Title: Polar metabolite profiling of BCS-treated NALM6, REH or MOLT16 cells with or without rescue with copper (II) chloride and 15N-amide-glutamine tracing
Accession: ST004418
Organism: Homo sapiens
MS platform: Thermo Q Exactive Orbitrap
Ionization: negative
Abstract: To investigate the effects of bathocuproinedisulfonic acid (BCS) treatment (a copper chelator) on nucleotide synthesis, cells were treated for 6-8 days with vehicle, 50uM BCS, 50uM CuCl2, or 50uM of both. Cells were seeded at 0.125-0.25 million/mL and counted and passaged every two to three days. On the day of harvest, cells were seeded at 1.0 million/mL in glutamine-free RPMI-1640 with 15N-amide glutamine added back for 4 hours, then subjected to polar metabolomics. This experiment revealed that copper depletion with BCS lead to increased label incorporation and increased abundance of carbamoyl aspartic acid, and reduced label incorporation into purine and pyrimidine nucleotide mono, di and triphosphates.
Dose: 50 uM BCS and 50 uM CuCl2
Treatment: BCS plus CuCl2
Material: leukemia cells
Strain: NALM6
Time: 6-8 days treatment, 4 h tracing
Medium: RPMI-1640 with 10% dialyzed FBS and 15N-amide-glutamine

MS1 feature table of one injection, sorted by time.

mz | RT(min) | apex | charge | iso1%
382.063 | 7.95 | 6.3e5 | - | -
259.046 | 7.95 | 5.1e5 | - | -
131.019 | 7.95 | 4.5e5 | - | -
229.977 | 7.95 | 4.5e5 | - | -
331.049 | 7.95 | 4.2e5 | 1 | 13
405.048 | 7.95 | 3.1e5 | - | -
381.079 | 7.95 | 3.0e5 | 1 | 28
303.036 | 7.95 | 2.9e5 | - | -
304.049 | 7.95 | 2.4e5 | - | -
325.998 | 7.95 | 2.2e5 | - | -
372.971 | 7.95 | 1.8e5 | - | -
126.021 | 7.95 | 1.7e5 | - | -
185.988 | 7.95 | 1.7e5 | - | -
407.048 | 7.95 | 1.6e5 | - | -
403.033 | 7.95 | 1.4e5 | - | -
170.011 | 7.95 | 1.3e5 | - | -
87.009 | 7.97 | 1.1e6 | - | -
403.061 | 7.97 | 1.0e6 | 1 | 19
350.976 | 7.97 | 8.6e5 | - | -
165.021 | 7.97 | 3.4e5 | - | -
408.060 | 7.97 | 3.1e5 | - | -
82.030 | 7.97 | 2.2e5 | - | -
523.076 | 7.97 | 1.9e5 | - | -
616.087 | 7.97 | 1.9e5 | 1 | 27
364.070 | 7.97 | 1.8e5 | - | -
422.004 | 7.97 | 1.8e5 | - | -
164.058 | 7.97 | 1.8e5 | - | -
377.073 | 7.97 | 1.5e5 | - | -
305.052 | 7.99 | 3.8e5 | - | -
218.031 | 8.00 | 5.1e5 | - | -
159.031 | 8.00 | 2.9e5 | - | -
404.045 | 8.00 | 2.2e5 | - | -
84.009 | 8.00 | 1.5e5 | - | -
378.049 | 8.02 | 1.7e6 | 1 | 10
277.038 | 8.02 | 1.5e6 | - | -
362.054 | 8.02 | 8.7e5 | 1 | 16
201.042 | 8.02 | 6.7e5 | - | -
433.080 | 8.02 | 6.2e5 | 1 | 17
477.070 | 8.02 | 5.5e5 | 1 | 18
377.053 | 8.02 | 4.8e5 | - | -
380.065 | 8.02 | 3.8e5 | - | -
276.041 | 8.02 | 3.7e5 | 1 | 17
172.027 | 8.02 | 3.6e5 | - | -
375.038 | 8.02 | 3.6e5 | - | -
91.022 | 8.02 | 3.5e5 | - | -
151.998 | 8.02 | 3.3e5 | - | -
219.176 | 8.02 | 3.0e5 | - | -
361.058 | 8.02 | 2.9e5 | - | -
131.036 | 8.02 | 2.4e5 | - | -
336.075 | 8.02 | 2.4e5 | 1 | 19
233.048 | 8.02 | 2.3e5 | - | -
333.028 | 8.02 | 2.2e5 | - | -
432.084 | 8.02 | 2.0e5 | - | -
350.054 | 8.02 | 1.9e5 | - | -
393.049 | 8.02 | 1.7e5 | - | -
334.059 | 8.02 | 1.7e5 | - | -
379.069 | 8.02 | 1.5e5 | - | -
135.947 | 8.02 | 1.5e5 | - | -
449.075 | 8.02 | 1.3e5 | - | -
157.088 | 8.02 | 1.2e5 | - | -
351.038 | 8.02 | 1.2e5 | - | -
381.049 | 8.04 | 1.7e6 | 1 | 13
362.042 | 8.04 | 1.4e6 | - | -
495.081 | 8.04 | 1.5e5 | 1 | 9
346.078 | 8.05 | 4.6e5 | 1 | 14
86.025 | 8.05 | 3.8e5 | - | -
189.005 | 8.05 | 2.7e5 | - | -
192.041 | 8.05 | 2.2e5 | - | -
163.017 | 8.05 | 1.7e5 | - | -
172.959 | 8.05 | 1.6e5 | - | -
476.073 | 8.05 | 1.5e5 | - | -
328.068 | 8.05 | 1.2e5 | - | -
376.051 | 8.10 | 5.1e5 | - | -
222.063 | 8.10 | 2.0e5 | - | -
403.556 | 8.12 | 2.9e5 | - | -
80.965 | 8.12 | 1.3e6 | - | -
87.009 | 8.12 | 1.2e6 | - | -
154.016 | 8.12 | 8.4e5 | - | -
76.970 | 8.12 | 4.3e5 | - | -
128.001 | 8.12 | 3.6e5 | - | -
266.999 | 8.12 | 3.1e5 | - | -
96.978 | 8.12 | 2.2e5 | - | -
213.079 | 8.12 | 1.6e5 | - | -
138.021 | 8.15 | 2.1e6 | - | -
95.980 | 8.15 | 3.1e5 | - | -
281.249 | 8.15 | 1.7e5 | - | -
291.053 | 8.17 | 1.4e6 | - | -
367.069 | 8.17 | 5.9e5 | 1 | 13
110.026 | 8.17 | 4.4e5 | - | -
373.071 | 8.17 | 4.1e5 | 1 | 9
283.265 | 8.17 | 3.9e5 | - | -
290.057 | 8.17 | 3.1e5 | - | -
247.064 | 8.17 | 2.6e5 | - | -
199.171 | 8.17 | 2.1e5 | - | -
144.032 | 8.17 | 1.7e5 | - | -
256.237 | 8.17 | 1.5e5 | - | -
111.022 | 8.17 | 1.4e5 | - | -
393.080 | 8.17 | 1.4e5 | - | -
275.022 | 8.17 | 1.3e5 | - | -
332.044 | 8.17 | 1.3e5 | - | -
231.033 | 8.17 | 1.2e5 | - | -
229.987 | 8.20 | 1.5e6 | - | -
212.076 | 8.20 | 1.3e6 | - | -
276.988 | 8.20 | 4.2e5 | - | -
396.971 | 8.20 | 4.2e5 | - | -
350.976 | 8.20 | 3.8e5 | 1 | 15
273.977 | 8.20 | 3.3e5 | - | -
153.032 | 8.20 | 3.0e5 | - | -
303.975 | 8.20 | 3.0e5 | - | -
100.041 | 8.20 | 2.8e5 | - | -
275.980 | 8.20 | 2.5e5 | - | -
219.052 | 8.20 | 2.2e5 | - | -
274.001 | 8.20 | 2.0e5 | - | -
173.083 | 8.20 | 1.8e5 | - | -
808.120 | 8.20 | 1.7e5 | - | -
202.037 | 8.20 | 1.6e5 | - | -
121.042 | 8.20 | 1.5e5 | - | -
228.013 | 8.20 | 1.4e5 | - | -
372.078 | 8.20 | 1.3e5 | - | -
404.554 | 8.20 | 1.3e5 | - | -
349.039 | 8.22 | 1.9e6 | - | -
195.052 | 8.22 | 1.2e6 | - | -
365.084 | 8.22 | 5.5e5 | - | -
71.014 | 8.22 | 4.1e5 | - | -
246.062 | 8.22 | 3.4e5 | - | -
93.035 | 8.22 | 1.9e5 | - | -
163.035 | 8.25 | 3.2e5 | - | -
176.058 | 8.25 | 2.3e5 | - | -
189.022 | 8.25 | 2.2e5 | - | -
134.019 | 8.25 | 1.5e5 | - | -
369.014 | 8.27 | 1.4e6 | - | -
339.074 | 8.27 | 1.3e6 | 1 | 9
291.054 | 8.27 | 1.1e6 | - | -
277.038 | 8.27 | 6.3e5 | - | -
338.077 | 8.27 | 3.4e5 | - | -
446.991 | 8.27 | 3.4e5 | - | -
349.015 | 8.27 | 3.2e5 | 1 | 8
293.069 | 8.27 | 2.9e5 | - | -
305.024 | 8.27 | 2.7e5 | - | -
338.051 | 8.27 | 1.7e5 | - | -
238.979 | 8.27 | 1.5e5 | - | -
310.057 | 8.27 | 1.4e5 | - | -
371.029 | 8.29 | 2.1e5 | - | -
245.044 | 8.30 | 1.2e6 | 1 | 7
167.046 | 8.30 | 6.2e5 | - | -
163.017 | 8.30 | 5.6e5 | - | -
163.080 | 8.30 | 5.1e5 | - | -
181.073 | 8.30 | 3.8e5 | - | -
377.035 | 8.30 | 3.2e5 | - | -
122.026 | 8.30 | 2.8e5 | - | -
535.054 | 8.30 | 2.6e5 | 1 | 11
395.045 | 8.30 | 2.5e5 | - | -
370.063 | 8.30 | 2.1e5 | - | -
365.013 | 8.30 | 1.9e5 | - | -
99.020 | 8.30 | 1.8e5 | - | -
330.076 | 8.30 | 1.6e5 | - | -
329.063 | 8.30 | 1.5e5 | - | -
184.962 | 8.30 | 1.5e5 | - | -
229.987 | 8.32 | 5.5e5 | - | -
81.046 | 8.32 | 4.2e5 | - | -
135.022 | 8.32 | 3.6e5 | - | -
351.055 | 8.32 | 2.5e5 | - | -
350.043 | 8.32 | 2.3e5 | 1 | 30
322.994 | 8.32 | 1.8e5 | - | -
103.032 | 8.32 | 1.8e5 | - | -
449.075 | 8.32 | 1.4e5 | - | -
225.041 | 8.32 | 1.4e5 | - | -
87.009 | 8.34 | 1.4e6 | - | -
211.002 | 8.34 | 5.1e5 | - | -
487.040 | 8.34 | 4.9e5 | 1 | 19
459.045 | 8.34 | 2.8e5 | - | -
391.002 | 8.34 | 2.2e5 | - | -
370.017 | 8.34 | 2.0e5 | - | -
73.030 | 8.34 | 1.8e5 | - | -
515.036 | 8.34 | 1.7e5 | - | -
367.989 | 8.34 | 1.3e5 | - | -
288.976 | 8.34 | 1.3e5 | - | -
383.065 | 8.34 | 1.2e5 | - | -
355.052 | 8.37 | 2.4e6 | 1 | 13
299.062 | 8.37 | 2.1e6 | - | -
313.024 | 8.37 | 1.9e6 | - | -
117.021 | 8.37 | 1.9e6 | - | -
228.994 | 8.37 | 1.6e6 | - | -
160.993 | 8.37 | 1.5e6 | - | -
316.991 | 8.37 | 1.3e6 | - | -
329.073 | 8.37 | 1.2e6 | - | -
271.068 | 8.37 | 9.5e5 | - | -
229.977 | 8.37 | 8.4e5 | - | -
277.038 | 8.37 | 8.2e5 | 1 | 24
155.001 | 8.37 | 7.5e5 | - | -
321.045 | 8.37 | 7.3e5 | - | -
262.062 | 8.37 | 7.2e5 | 1 | 21
277.057 | 8.37 | 5.7e5 | - | -
341.975 | 8.37 | 5.6e5 | 1 | 17
353.054 | 8.37 | 5.5e5 | 1 | 10
239.004 | 8.37 | 5.5e5 | - | -
185.970 | 8.37 | 5.1e5 | - | -
185.010 | 8.37 | 4.9e5 | - | -
418.996 | 8.37 | 4.4e5 | 1 | 23
247.027 | 8.37 | 4.1e5 | - | -
128.001 | 8.37 | 4.1e5 | - | -
161.028 | 8.37 | 3.9e5 | - | -
249.043 | 8.37 | 3.7e5 | - | -
293.050 | 8.37 | 3.4e5 | 1 | 28
106.997 | 8.37 | 3.4e5 | - | -
189.005 | 8.37 | 3.4e5 | - | -
373.063 | 8.37 | 3.2e5 | - | -
343.034 | 8.37 | 3.2e5 | - | -
229.959 | 8.37 | 3.1e5 | - | -
357.068 | 8.37 | 2.7e5 | - | -
220.984 | 8.37 | 2.7e5 | - | -
323.026 | 8.37 | 2.7e5 | - | -
352.058 | 8.37 | 2.7e5 | - | -
290.057 | 8.37 | 2.5e5 | - | -
123.016 | 8.37 | 2.5e5 | - | -
325.059 | 8.37 | 2.5e5 | - | -
350.054 | 8.37 | 2.4e5 | - | -
401.058 | 8.37 | 2.4e5 | - | -
295.013 | 8.37 | 2.2e5 | - | -
297.047 | 8.37 | 2.1e5 | - | -
238.979 | 8.37 | 2.0e5 | - | -
202.037 | 8.37 | 1.9e5 | - | -
338.052 | 8.37 | 1.8e5 | - | -
269.014 | 8.37 | 1.7e5 | - | -
394.009 | 8.37 | 1.7e5 | - | -
123.058 | 8.37 | 1.6e5 | - | -
289.057 | 8.37 | 1.6e5 | - | -
233.048 | 8.37 | 1.5e5 | - | -
353.037 | 8.37 | 1.5e5 | - | -
168.985 | 8.37 | 1.5e5 | - | -
228.010 | 8.37 | 1.3e5 | - | -
334.059 | 8.37 | 1.3e5 | - | -
351.003 | 8.37 | 1.2e5 | - | -
292.057 | 8.37 | 1.2e5 | - | -
304.049 | 8.37 | 1.2e5 | - | -
334.880 | 8.37 | 1.2e5 | - | -
394.992 | 8.39 | 1.9e5 | - | -
273.977 | 8.39 | 1.5e5 | - | -
303.975 | 8.39 | 1.5e5 | - | -
558.997 | 8.39 | 1.3e5 | - | -
275.980 | 8.39 | 1.2e5 | - | -
394.944 | 8.39 | 1.2e5 | - | -
213.983 | 8.39 | 5.7e5 | - | -
189.042 | 8.39 | 3.3e5 | - | -
192.989 | 8.39 | 2.9e5 | - | -
166.016 | 8.39 | 2.4e5 | - | -
664.119 | 8.41 | 2.1e5 | 1 | 22
382.966 | 8.42 | 4.5e5 | - | -
380.986 | 8.42 | 3.7e5 | - | -
228.001 | 8.42 | 3.4e5 | - | -
263.041 | 8.42 | 3.4e5 | 1 | 5
366.997 | 8.42 | 3.2e5 | - | -
160.843 | 8.42 | 2.7e5 | - | -
343.052 | 8.42 | 2.6e5 | - | -
219.052 | 8.42 | 1.9e5 | - | -
279.041 | 8.42 | 1.7e5 | - | -
349.058 | 8.42 | 1.6e5 | - | -
315.034 | 8.44 | 2.0e5 | - | -
131.037 | 8.44 | 1.9e5 | - | -
139.025 | 8.44 | 1.6e5 | - | -
178.993 | 8.44 | 1.4e5 | - | -
311.062 | 8.46 | 2.8e5 | 1 | 24
118.016 | 8.47 | 4.4e5 | - | -
330.021 | 8.47 | 1.2e5 | - | -
331.029 | 8.49 | 3.5e5 | - | -
289.038 | 8.49 | 1.7e6 | - | -
71.014 | 8.49 | 1.6e6 | - | -
288.041 | 8.49 | 4.3e5 | - | -
350.976 | 8.49 | 3.5e5 | - | -
174.042 | 8.49 | 3.5e5 | - | -
229.987 | 8.49 | 3.0e5 | - | -
152.997 | 8.49 | 2.9e5 | - | -
286.057 | 8.49 | 2.6e5 | - | -
259.978 | 8.49 | 2.2e5 | - | -
224.941 | 8.49 | 1.6e5 | - | -
113.026 | 8.49 | 1.4e5 | - | -
348.058 | 8.49 | 1.3e5 | - | -
144.968 | 8.52 | 2.1e6 | - | -
145.034 | 8.52 | 2.7e5 | - | -
112.990 | 8.57 | 4.7e5 | - | -
244.024 | 8.57 | 1.9e5 | - | -
144.008 | 8.59 | 2.3e6 | - | -
214.997 | 8.59 | 2.3e6 | - | -
307.048 | 8.59 | 1.9e6 | - | -
317.033 | 8.59 | 1.5e6 | 1 | 18
390.037 | 8.59 | 1.5e6 | - | -
362.042 | 8.59 | 1.4e6 | - | -
197.809 | 8.59 | 1.3e6 | - | -
344.031 | 8.59 | 1.2e6 | - | -
199.806 | 8.59 | 1.1e6 | - | -
379.033 | 8.59 | 1.1e6 | 1 | 20
195.812 | 8.59 | 9.3e5 | - | -
216.994 | 8.59 | 9.3e5 | - | -
202.974 | 8.59 | 8.5e5 | - | -
229.977 | 8.59 | 7.0e5 | - | -
313.018 | 8.59 | 6.5e5 | - | -
86.001 | 8.59 | 5.9e5 | - | -
351.038 | 8.59 | 5.9e5 | - | -
298.026 | 8.59 | 5.6e5 | - | -
375.999 | 8.59 | 5.2e5 | - | -
371.048 | 8.59 | 5.2e5 | - | -
222.992 | 8.59 | 5.2e5 | - | -
409.044 | 8.59 | 4.7e5 | - | -
305.016 | 8.59 | 4.5e5 | - | -
247.047 | 8.59 | 4.4e5 | - | -
235.047 | 8.59 | 4.3e5 | - | -
316.036 | 8.59 | 4.3e5 | - | -
249.026 | 8.59 | 4.1e5 | 1 | 4
319.048 | 8.59 | 3.9e5 | - | -
333.028 | 8.59 | 3.9e5 | - | -
401.057 | 8.59 | 3.8e5 | - | -
405.029 | 8.59 | 3.8e5 | - | -
307.031 | 8.59 | 3.7e5 | - | -
228.001 | 8.59 | 3.5e5 | - | -
323.043 | 8.59 | 3.4e5 | - | -
158.995 | 8.59 | 3.4e5 | - | -
352.053 | 8.59 | 2.9e5 | - | -
290.041 | 8.59 | 2.8e5 | - | -
316.068 | 8.59 | 2.7e5 | - | -
287.023 | 8.59 | 2.5e5 | - | -
257.032 | 8.59 | 2.5e5 | - | -
423.005 | 8.59 | 2.4e5 | - | -
360.039 | 8.59 | 2.4e5 | - | -
269.880 | 8.59 | 2.3e5 | - | -
204.971 | 8.59 | 2.3e5 | - | -
393.038 | 8.59 | 2.3e5 | - | -
279.036 | 8.59 | 2.2e5 | - | -
262.057 | 8.59 | 2.2e5 | - | -
341.975 | 8.59 | 1.8e5 | - | -
290.089 | 8.59 | 1.8e5 | - | -
140.985 | 8.62 | 7.0e5 | - | -
210.984 | 8.62 | 6.0e5 | - | -
200.021 | 8.62 | 5.2e5 | - | -
297.023 | 8.62 | 2.9e5 | - | -
406.044 | 8.62 | 2.2e5 | - | -
281.028 | 8.62 | 2.0e5 | 1 | 7
378.037 | 8.62 | 1.6e5 | - | -
296.015 | 8.62 | 1.5e5 | - | -
301.038 | 8.62 | 1.4e5 | - | -
398.059 | 8.62 | 1.3e5 | - | -
312.011 | 8.62 | 1.3e5 | - | -
392.037 | 8.64 | 6.2e5 | - | -
361.023 | 8.64 | 1.2e5 | - | -
183.008 | 8.64 | 5.4e5 | - | -
145.027 | 8.64 | 4.9e5 | - | -
208.987 | 8.67 | 1.8e6 | - | -
255.234 | 8.67 | 7.8e5 | - | -
283.265 | 8.67 | 7.4e5 | 1 | 16
228.001 | 8.67 | 3.0e5 | - | -
359.024 | 8.67 | 1.9e5 | - | -
226.019 | 8.67 | 1.8e5 | - | -
153.021 | 8.67 | 1.8e5 | - | -
185.005 | 8.67 | 1.7e5 | - | -
259.978 | 8.67 | 1.6e5 | - | -
320.063 | 8.67 | 1.4e5 | - | -
271.877 | 8.67 | 1.2e5 | - | -
215.033 | 8.69 | 5.1e5 | - | -
134.047 | 8.69 | 3.1e5 | - | -
92.928 | 8.69 | 2.3e5 | - | -
308.099 | 8.69 | 1.9e5 | - | -
124.990 | 8.69 | 1.9e5 | - | -
94.925 | 8.69 | 1.3e5 | - | -
118.053 | 8.72 | 1.1e6 | - | -
226.013 | 8.72 | 4.4e5 | - | -
231.052 | 8.72 | 4.3e5 | - | -
319.031 | 8.72 | 3.1e5 | 1 | 15
364.119 | 8.72 | 2.6e5 | 1 | 8
139.986 | 8.72 | 2.5e5 | - | -
160.026 | 8.72 | 2.1e5 | - | -
166.016 | 8.72 | 2.1e5 | - | -
145.052 | 8.72 | 1.7e5 | - | -
228.010 | 8.72 | 1.5e5 | - | -
91.030 | 8.72 | 1.4e5 | - | -
229.997 | 8.72 | 1.2e5 | - | -
123.063 | 8.74 | 3.6e5 | - | -
178.993 | 8.74 | 1.3e5 | - | -
88.012 | 8.74 | 1.3e5 | - | -
165.021 | 8.77 | 3.3e5 | - | -
152.037 | 8.79 | 3.0e5 | - | -
109.042 | 8.79 | 3.0e5 | - | -
124.042 | 8.79 | 1.5e5 | - | -
140.037 | 8.79 | 1.3e5 | - | -
257.982 | 8.81 | 1.7e6 | 1 | 13
71.014 | 8.81 | 9.9e5 | - | -
110.026 | 8.81 | 4.2e5 | - | -
129.057 | 8.81 | 2.0e5 | - | -
231.063 | 8.81 | 1.6e5 | - | -
167.006 | 8.81 | 1.4e5 | - | -
219.071 | 8.81 | 1.3e5 | - | -
123.010 | 8.81 | 1.3e5 | - | -
318.096 | 8.84 | 2.4e6 | 1 | 9
292.073 | 8.84 | 1.6e6 | 1 | 9
242.081 | 8.84 | 1.5e6 | 1 | 6
195.052 | 8.84 | 1.4e6 | - | -
256.096 | 8.84 | 1.2e6 | 1 | 9
422.144 | 8.84 | 9.7e5 | 1 | 20
319.048 | 8.84 | 8.5e5 | 1 | 11
112.990 | 8.84 | 7.6e5 | - | -
145.011 | 8.84 | 6.7e5 | - | -
323.063 | 8.84 | 6.7e5 | - | -
